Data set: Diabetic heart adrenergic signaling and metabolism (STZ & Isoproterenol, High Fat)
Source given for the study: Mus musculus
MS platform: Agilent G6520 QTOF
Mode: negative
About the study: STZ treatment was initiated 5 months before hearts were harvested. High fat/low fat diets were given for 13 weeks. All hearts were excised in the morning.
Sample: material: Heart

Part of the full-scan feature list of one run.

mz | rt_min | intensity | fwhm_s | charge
290.051 | 33.58 | 6.4e2 | 8 | -
249.020 | 33.63 | 1.1e3 | 9 | -
253.004 | 33.66 | 6.8e2 | 11 | -
332.899 | 33.68 | 8.2e2 | 56 | -
152.930 | 33.68 | 6.6e2 | 33 | -
345.074 | 33.70 | 9.0e2 | 18 | -
984.955 | 33.73 | 8.8e2 | 112 | -
447.246 | 33.73 | 6.7e2 | 11 | -
256.222 | 33.75 | 7.1e2 | 38 | -
380.951 | 33.75 | 6.7e2 | 10 | -
330.954 | 33.76 | 6.6e2 | 9 | -
329.272 | 33.78 | 1.2e3 | 11 | -
515.256 | 33.80 | 6.3e2 | 20 | -
241.203 | 33.83 | 6.4e2 | 31 | -
188.927 | 33.85 | 8.5e2 | 91 | -
444.111 | 33.85 | 8.5e2 | 75 | -
209.056 | 33.85 | 7.2e2 | 27 | -
292.876 | 33.85 | 6.5e2 | 6 | -
263.091 | 33.85 | 6.5e2 | 18 | -
276.915 | 33.86 | 7.5e2 | 36 | -
380.884 | 33.86 | 7.1e2 | 11 | -
176.971 | 33.86 | 6.6e2 | 21 | -
600.208 | 33.88 | 6.8e2 | 22 | -
465.116 | 33.90 | 1.2e3 | 5 | -
334.129 | 33.91 | 6.4e2 | 21 | -
141.006 | 33.93 | 1.0e3 | 51 | -
120.030 | 33.93 | 9.6e2 | 7 | -
227.188 | 33.93 | 7.7e2 | 11 | -
280.967 | 33.93 | 6.8e2 | 27 | -
265.012 | 33.93 | 6.4e2 | 4 | -
430.955 | 33.95 | 9.3e2 | 64 | -
253.003 | 33.96 | 7.3e2 | 40 | -
345.071 | 33.99 | 1.0e3 | 32 | -
197.795 | 33.99 | 1.0e3 | 96 | -
174.049 | 33.99 | 8.4e2 | 6 | -
325.167 | 34.01 | 6.6e2 | 30 | -
141.003 | 34.03 | 9.2e2 | 8 | -
195.799 | 34.03 | 7.1e2 | 47 | -
330.958 | 34.04 | 8.8e2 | 21 | -
314.888 | 34.06 | 8.0e2 | 36 | -
234.906 | 34.09 | 1.2e3 | 15 | -
198.942 | 34.09 | 1.1e3 | 34 | -
174.939 | 34.09 | 7.6e2 | 8 | -
440.847 | 34.11 | 6.6e2 | 12 | -
265.012 | 34.13 | 8.1e2 | 25 | -
329.075 | 34.13 | 6.5e2 | 53 | -
314.885 | 34.14 | 6.5e2 | 12 | -
392.273 | 34.16 | 1.0e3 | 11 | -
318.865 | 34.16 | 7.4e2 | 70 | -
430.955 | 34.18 | 7.2e2 | 38 | -
157.112 | 34.18 | 6.7e2 | 8 | -
180.980 | 34.18 | 6.5e2 | 16 | -
272.086 | 34.21 | 7.4e2 | 14 | -
155.936 | 34.28 | 8.6e2 | 24 | -
347.069 | 34.28 | 7.7e2 | 6 | -
444.116 | 34.28 | 7.7e2 | 8 | -
345.066 | 34.29 | 8.3e2 | 7 | -
1121.974 | 34.31 | 9.4e2 | 30 | -
230.971 | 34.31 | 7.2e2 | 12 | -
600.205 | 34.36 | 9.0e2 | 43 | -
227.187 | 34.36 | 7.5e2 | 19 | -
209.920 | 34.36 | 6.8e2 | 35 | -
94.918 | 34.39 | 6.8e2 | 38 | -
261.040 | 34.41 | 8.8e2 | 17 | -
380.951 | 34.41 | 6.6e2 | 10 | -
361.169 | 34.41 | 6.4e2 | 10 | -
130.984 | 34.43 | 6.4e2 | 12 | -
369.221 | 34.43 | 6.3e2 | 28 | -
173.948 | 34.44 | 9.4e2 | 9 | -
1009.970 | 34.44 | 8.0e2 | 8 | -
199.792 | 34.44 | 6.4e2 | 73 | -
212.068 | 34.46 | 8.5e2 | 75 | -
195.796 | 34.46 | 6.6e2 | 21 | -
332.898 | 34.49 | 6.4e2 | 21 | -
234.984 | 34.51 | 9.4e2 | 61 | -
180.978 | 34.51 | 6.7e2 | 39 | -
193.043 | 34.54 | 1.1e3 | 98 | -
638.181 | 34.58 | 6.3e2 | 17 | -
188.927 | 34.59 | 8.5e2 | 28 | -
489.244 | 34.59 | 6.3e2 | 8 | -
318.864 | 34.61 | 6.9e2 | 18 | -
290.044 | 34.61 | 6.3e2 | 18 | -
259.907 | 34.64 | 1.0e3 | 12 | -
325.162 | 34.64 | 7.0e2 | 12 | -
444.116 | 34.66 | 7.4e2 | 5 | -
329.076 | 34.69 | 8.2e2 | 16 | -
280.966 | 34.69 | 6.8e2 | 6 | -
272.086 | 34.69 | 6.7e2 | 25 | -
274.037 | 34.72 | 1.1e3 | 78 | -
156.935 | 34.72 | 7.3e2 | 5 | -
196.890 | 34.74 | 1.0e3 | 9 | -
636.182 | 34.79 | 9.7e2 | 74 | -
369.222 | 34.81 | 6.5e2 | 11 | -
199.790 | 34.82 | 7.6e2 | 8 | -
176.970 | 34.82 | 6.5e2 | 45 | -
330.899 | 34.84 | 1.0e3 | 15 | -
230.975 | 34.89 | 6.4e2 | 10 | -
260.907 | 34.89 | 6.3e2 | 11 | -
